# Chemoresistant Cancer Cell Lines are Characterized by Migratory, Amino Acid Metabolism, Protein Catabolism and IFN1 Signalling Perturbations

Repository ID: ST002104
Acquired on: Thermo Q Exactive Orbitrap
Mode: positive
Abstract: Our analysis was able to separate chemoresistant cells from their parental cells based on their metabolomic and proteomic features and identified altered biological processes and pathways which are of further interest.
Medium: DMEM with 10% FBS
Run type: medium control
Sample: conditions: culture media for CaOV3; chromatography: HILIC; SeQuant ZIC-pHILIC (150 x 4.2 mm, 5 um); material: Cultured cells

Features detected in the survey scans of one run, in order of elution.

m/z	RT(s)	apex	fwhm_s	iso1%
374.2365	1195	2.4e6	209	18
244.8784	1196	2.1e6	72	-
277.2294	1196	7.4e5	106	-
351.2502	1197	2.1e6	66	-
242.8805	1197	1.7e6	91	-
599.4015	1197	1.4e6	156	-
144.9666	1198	1.2e6	14	-
144.9384	1207	6.9e5	29	-
475.3257	1208	1.7e6	109	-
701.4924	1213	7.4e5	103	-
97.9914	1214	1.7e6	6	-
246.8763	1214	8.6e5	65	-
276.7277	1218	1.8e6	115	-
146.9612	1220	6.6e5	24	-
144.9726	1222	1.6e6	44	-
144.9604	1224	1.1e6	10	-
97.9915	1225	1.6e6	7	-
128.9535	1229	9.4e5	57	-
97.9915	1233	1.7e6	10	-
145.0022	1234	1.4e6	19	-
104.1071	1236	2.5e6	94	-
166.9802	1240	1.0e6	107	-
144.9633	1242	1.1e6	11	-
144.9977	1242	1.1e6	30	-
190.1634	1245	2.1e6	13	-
144.9667	1249	9.1e5	10	-
162.9846	1250	2.3e6	207	-
139.0180	1253	2.2e6	329	-
97.9915	1253	2.0e6	23	-
120.9823	1253	8.4e5	123	-
164.9815	1254	1.4e6	189	-
144.9612	1254	1.2e6	9	-
145.0054	1254	9.0e5	17	-
145.0011	1267	9.6e5	16	-
177.0871	1268	3.1e6	13	-
344.1848	1268	2.9e6	11	18
177.0612	1268	7.2e5	14	-
133.0887	1268	6.7e5	11	-
155.0791	1269	2.9e6	12	7
265.1870	1269	2.2e6	8	-
134.0944	1270	8.1e5	13	-
246.1813	1271	1.2e6	11	12
212.0732	1272	6.8e5	18	-
97.9915	1273	1.7e6	7	-
144.9630	1277	7.3e5	8	-
161.1285	1281	3.5e6	12	-
97.9915	1283	1.7e6	8	-
144.9660	1286	9.0e5	13	-
97.9915	1293	1.9e6	8	-
141.1136	1293	1.6e6	102	12
145.0042	1298	8.3e5	17	-
234.0771	1306	1.5e6	126	-
358.2004	1311	3.5e6	16	-
191.1028	1311	2.1e6	16	-
97.9915	1311	1.6e6	67	-
169.0948	1312	3.2e6	17	7
293.2181	1312	1.2e6	9	20
129.1024	1313	1.1e6	13	13
148.1100	1313	8.1e5	14	-
155.1271	1314	2.9e6	14	-
145.0014	1314	8.0e5	16	-
131.0897	1315	1.4e6	13	-
97.9915	1374	1.8e6	14	-
175.0934	1382	2.4e6	6	-
175.1491	1382	1.8e6	7	-
175.0983	1384	2.7e6	19	-
254.0922	1384	1.1e6	28	-
175.1444	1386	3.4e6	12	-
175.0891	1386	2.3e6	19	-
97.9915	1386	1.3e6	6	-
130.0975	1387	3.2e6	25	-
116.0708	1387	2.5e6	27	-
387.2093	1388	1.1e6	27	-
197.1009	1388	2.5e6	29	-
371.2124	1388	1.3e6	16	-
175.1517	1389	1.2e6	5	-
175.0626	1389	8.7e5	17	-
175.1570	1389	6.9e5	15	-
175.1832	1393	1.6e6	16	-
173.9538	1393	8.5e5	6	-
176.2953	1393	7.5e5	12	-
175.0545	1394	1.1e6	15	-
175.1395	1395	3.1e6	19	-
97.9915	1398	1.6e6	12	-
175.0935	1406	1.3e6	8	-
189.1347	1417	2.9e6	24	7
97.9915	1419	1.5e6	7	-
144.9941	1419	7.1e5	120	-
97.9915	1426	1.6e6	5	-
178.0862	1454	1.3e6	618	-
212.0874	1472	1.6e6	10	-
244.8784	1490	6.6e5	182	-
97.9915	1505	1.8e6	81	3
212.0872	1523	1.6e6	10	-
125.9537	1523	1.1e6	231	-
121.9581	1527	2.7e6	420	-
123.9550	1549	1.6e6	233	-
212.0874	1557	1.7e6	10	-
220.1906	1558	8.7e5	138	15
97.9915	1601	1.9e6	111	-
312.2170	1620	1.2e6	8	15
274.9319	1620	9.4e5	4	-
165.0548	1620	8.5e5	8	-
196.9542	1620	8.3e5	4	-
104.0708	1620	7.8e5	9	-
411.7801	1621	3.5e6	8	7
171.1129	1621	2.8e6	22	-
502.7115	1621	2.2e6	7	11
209.9149	1621	1.8e6	9	-
211.9132	1621	1.7e6	7	-
269.9763	1621	1.6e6	5	-
417.7746	1621	1.3e6	11	-
300.8459	1621	1.3e6	7	-
328.8420	1621	1.1e6	13	-
506.7077	1621	1.0e6	10	-
161.0963	1621	9.9e5	12	-
283.8180	1621	9.8e5	12	-
298.8475	1621	9.7e5	7	-
156.0769	1621	8.5e5	8	-
389.7781	1621	8.2e5	7	-
301.8299	1621	7.8e5	7	-
591.6441	1621	7.6e5	8	-
302.8440	1621	6.7e5	7	-
210.8990	1622	3.0e6	9	5
221.8975	1622	2.3e6	8	-
187.8829	1622	2.1e6	8	-
189.8812	1622	1.9e6	7	-
192.8876	1622	1.8e6	10	-
310.8301	1622	1.2e6	8	-
500.7130	1622	1.1e6	10	-
243.1956	1622	9.3e5	7	-
194.8860	1623	1.5e6	13	-
194.1177	1623	1.2e6	23	-
257.2108	1623	9.6e5	7	15
349.2647	1624	3.2e6	15	48
219.8992	1624	2.7e6	8	-
593.6422	1624	9.3e5	8	-
308.8319	1624	8.7e5	9	-
194.0847	1624	7.5e5	11	-
313.9833	1625	2.6e6	5	-
176.9616	1625	2.5e6	7	-
346.9818	1625	1.0e6	5	-
391.9599	1625	9.4e5	7	-
257.1515	1625	8.7e5	31	12
312.9865	1625	6.7e5	6	-
174.0010	1626	7.9e5	12	-
249.1848	1628	7.1e5	33	-
119.0396	1629	1.4e6	19	-
327.0082	1630	1.7e6	28	-
360.1808	1630	1.2e6	32	-
199.1695	1630	1.0e6	20	-
308.2797	1630	7.4e5	15	-
316.2846	1631	2.5e6	17	-
149.0234	1631	2.4e6	8	-
304.2482	1631	1.1e6	8	-
295.2380	1631	8.5e5	14	-
197.0170	1631	7.4e5	14	-
163.0755	1632	1.8e6	24	-
278.2118	1632	1.6e6	25	20
329.0052	1632	1.5e6	30	-
340.2940	1632	1.0e6	7	-
497.3377	1633	1.3e6	15	-
223.0965	1633	9.0e5	16	-
340.2037	1633	7.6e5	11	-
277.2297	1633	7.6e5	10	-
356.2794	1633	6.9e5	16	-
340.8038	1633	6.8e5	6	-
158.1540	1634	2.5e6	26	-
340.2250	1634	1.5e6	12	-
401.2474	1634	1.2e6	6	-
342.2653	1634	7.9e5	15	-
331.2542	1635	1.5e6	17	-
271.2267	1635	1.1e6	21	-
340.3281	1635	8.1e5	6	-
454.8482	1636	8.0e5	9	-
294.2065	1637	1.1e6	34	-
273.1848	1637	7.1e5	15	-
144.9884	1637	6.6e5	8	-
277.1994	1638	2.1e6	28	-
227.1385	1638	1.1e6	5	-
352.3054	1638	6.9e5	11	-
343.1536	1639	1.1e6	26	-
85.0640	1639	8.4e5	46	-
227.2057	1639	7.9e5	5	-
323.8503	1639	7.3e5	15	-
97.6839	1639	6.7e5	21	-
266.2326	1641	8.9e5	16	-
453.5952	1641	6.6e5	13	-
215.1755	1642	1.3e6	35	-
331.2019	1642	9.0e5	40	-
227.1521	1643	1.8e6	39	-
331.7557	1643	9.5e5	15	-
460.2943	1643	6.7e5	4	-
227.0858	1643	6.5e5	12	-
453.2775	1644	3.6e6	35	-
260.2219	1644	1.9e6	28	-
249.2059	1644	1.6e6	8	-
222.1489	1644	1.5e6	23	-
227.2171	1644	1.1e6	12	-
394.3144	1644	7.9e5	20	-
216.2322	1644	6.9e5	20	-
383.2175	1645	3.9e6	38	-
232.1907	1645	3.5e6	24	-
209.1648	1645	2.3e6	37	-
499.4049	1645	1.8e6	35	-
361.2434	1645	1.2e6	22	-
619.4785	1645	8.8e5	9	-
370.2332	1645	8.6e5	15	-
212.1647	1646	9.7e5	8	-
313.1752	1646	8.7e5	15	-
353.2068	1646	8.3e5	21	-
227.2641	1646	7.1e5	13	-
393.3113	1647	2.4e6	26	-
476.3287	1647	1.9e6	25	-
683.5233	1647	7.2e5	11	-
113.3347	1647	2.3e6	33	-
222.1854	1647	1.6e6	22	-
196.1698	1647	1.2e6	7	-
410.3380	1647	8.6e5	13	-
117.5913	1647	6.9e5	37	-
239.1278	1648	3.0e6	26	-
100.1125	1648	1.7e6	36	-
155.1179	1648	8.4e5	24	-
100.1091	1648	8.1e5	21	-
253.1794	1648	7.4e5	11	-
143.0397	1649	1.8e6	38	-
453.2189	1649	1.5e6	19	-
462.8516	1649	1.5e6	23	-
169.8763	1649	8.3e5	32	-
456.3525	1650	3.1e6	33	-
453.4290	1650	1.9e6	11	-
114.0914	1650	1.6e6	44	-
172.1332	1650	1.1e6	25	-
138.0913	1650	1.0e6	19	-
365.2065	1650	9.9e5	20	-
725.5714	1651	1.5e6	26	-
453.0840	1651	7.8e5	11	-
703.4987	1652	1.4e6	19	-
372.2408	1652	8.2e5	19	-
352.2380	1653	8.5e5	23	-
454.8476	1654	1.1e6	15	-
681.4563	1654	8.4e5	10	-
497.3374	1654	6.8e5	19	-
383.2960	1655	6.9e5	5	-
724.5689	1656	3.4e6	30	-
453.4101	1656	2.9e6	15	-
679.6313	1656	1.6e6	25	-
144.9763	1656	6.5e5	5	-
682.5198	1657	3.9e6	34	-
227.6771	1657	2.1e6	18	-
416.2676	1657	9.2e5	12	-
340.2039	1657	8.3e5	15	-
340.3272	1657	7.4e5	11	-
212.0847	1657	7.2e5	25	-
462.3511	1657	2.4e6	34	-
276.7277	1657	2.3e6	26	35
461.8570	1657	1.8e6	26	-
340.3025	1657	1.8e6	26	-
273.2367	1657	7.7e5	16	-
453.4491	1658	2.0e6	16	-
227.2123	1658	9.5e5	5	-
122.0965	1658	8.8e5	14	-
227.1313	1658	8.1e5	15	-
470.4805	1658	7.2e5	7	-
905.6805	1660	7.8e5	23	-
384.2204	1661	1.0e6	27	-
464.8360	1662	7.2e5	14	-
340.2167	1663	2.1e6	45	-
195.1229	1663	7.1e5	52	-
331.2538	1664	1.8e6	12	-
113.0710	1664	1.5e6	33	-
260.1856	1664	1.0e6	42	-
342.2646	1665	9.2e5	19	-
464.3345	1667	1.2e6	22	-
453.2574	1667	8.5e5	7	-
340.3283	1670	8.8e5	6	-
373.2334	1674	2.4e6	31	-
106.0864	1674	8.4e5	38	-
112.0870	1676	2.4e6	51	-
144.9596	1677	2.6e6	4	-
257.1504	1678	7.8e5	33	-
500.7132	1679	9.2e5	31	-
146.9579	1680	1.1e6	17	-
144.9627	1682	2.3e6	5	-
95.0604	1683	7.6e5	32	-
144.9664	1688	2.9e6	6	-
303.9678	1691	7.3e5	44	-
146.9609	1693	1.8e6	4	-
414.7811	1695	8.4e5	27	-
118.0863	1696	2.2e6	38	-
145.8703	1696	1.2e6	16	-
242.7919	1696	7.1e5	18	-
217.0334	1697	1.4e6	34	-
145.0166	1697	9.9e5	7	-
305.9660	1697	9.6e5	24	-
212.1057	1698	7.6e5	8	-
147.0030	1700	2.6e6	13	-
146.9737	1700	1.4e6	14	-
422.7441	1700	1.1e6	18	-
144.9589	1700	2.7e6	9	-
175.1191	1700	8.3e5	29	-
215.0354	1703	2.9e6	39	-
153.8593	1703	1.0e6	25	-
333.1252	1703	8.2e5	9	-
372.7510	1703	7.9e5	30	-
146.9585	1706	3.2e6	21	-
147.0030	1707	2.9e6	5	-
701.4933	1709	2.2e6	37	-
498.4018	1709	1.4e6	40	-
105.9575	1710	8.7e5	9	-
416.7800	1711	6.5e5	6	-
145.8675	1711	1.6e6	15	-
322.8672	1711	1.1e6	21	-
421.0549	1712	2.1e6	55	-
424.7412	1712	8.8e5	9	-
121.9620	1714	8.5e5	16	-
289.0969	1718	3.7e6	64	-
145.0146	1718	1.2e6	10	-
146.9679	1721	4.0e6	14	-
146.9640	1721	2.7e6	7	-
145.0108	1721	1.4e6	15	-
291.0954	1722	2.0e6	81	-
515.2654	1722	1.1e6	37	-
146.9355	1723	2.0e6	25	-
359.8353	1726	9.0e5	15	-
92.0582	1728	8.3e5	25	-
106.9570	1729	1.6e6	12	-
153.8591	1732	9.9e5	6	-
145.0310	1734	3.4e6	19	-
313.8470	1734	1.8e6	45	-
144.9162	1734	1.1e6	5	-
147.0252	1735	2.2e6	41	-
268.9043	1735	1.6e6	39	-
357.8370	1735	1.1e6	10	-
404.7778	1735	1.1e6	5	-
104.9589	1736	2.2e6	69	-
145.0254	1737	3.9e6	24	-
133.9596	1737	1.9e6	42	-
322.8275	1738	1.3e6	45	-
131.9615	1740	2.8e6	67	-
147.0282	1740	2.4e6	98	-
212.8971	1740	2.0e6	14	-
270.9023	1740	1.8e6	32	-
132.1018	1740	1.2e6	7	-
146.9322	1741	2.3e6	78	-
315.8452	1741	2.2e6	26	-
419.0562	1741	2.2e6	24	-
210.8987	1741	2.1e6	59	-
228.9110	1741	1.6e6	40	-
317.8436	1741	1.3e6	27	-
322.8671	1741	1.2e6	27	-
148.9872	1741	9.6e5	8	-
359.8351	1741	9.6e5	11	-
147.0035	1744	2.7e6	6	-
414.7814	1744	7.9e5	9	-
324.8655	1746	1.2e6	17	-
105.9574	1747	1.1e6	17	-
331.8133	1748	2.0e6	77	-
145.0080	1749	3.2e6	9	-
146.9570	1749	2.8e6	8	-
147.0063	1749	1.5e6	6	-
144.9532	1750	1.2e6	11	-
359.8354	1750	1.1e6	6	-
326.8635	1751	1.0e6	5	-
151.0321	1751	8.8e5	11	-
146.9642	1753	2.6e6	5	-
153.8591	1755	9.3e5	8	-
144.1033	1756	1.4e6	17	-
129.9581	1758	1.1e6	59	-
145.0315	1759	2.2e6	13	-
374.7497	1759	9.7e5	6	-
147.0037	1760	3.2e6	7	-
146.9595	1761	4.0e6	6	-
214.0907	1761	9.4e5	15	-
242.7923	1761	8.6e5	6	-
420.7460	1761	8.4e5	7	-
130.9661	1762	1.1e6	16	-
145.0073	1764	3.2e6	7	-
515.2659	1764	1.3e6	47	-
422.7439	1771	1.5e6	117	-
228.9111	1771	8.2e5	6	-
144.1048	1772	1.4e6	16	-
145.8676	1772	1.3e6	10	-
146.9352	1773	1.6e6	40	-
420.7457	1773	9.5e5	6	-
404.7776	1773	8.6e5	12	-
337.8077	1773	8.1e5	5	-
129.9580	1773	7.6e5	29	-
145.0166	1773	7.5e5	6	-
270.9021	1776	8.6e5	9	-
333.8111	1777	2.8e6	109	-
145.0108	1777	1.1e6	8	-
424.7419	1778	1.5e6	37	-
147.0005	1780	3.7e6	7	-
412.7832	1781	9.4e5	13	-
400.2440	1782	7.7e5	30	-
335.8090	1783	2.0e6	60	-
702.4971	1783	9.4e5	13	-
214.0906	1783	8.3e5	12	-
498.4015	1784	8.6e5	38	-
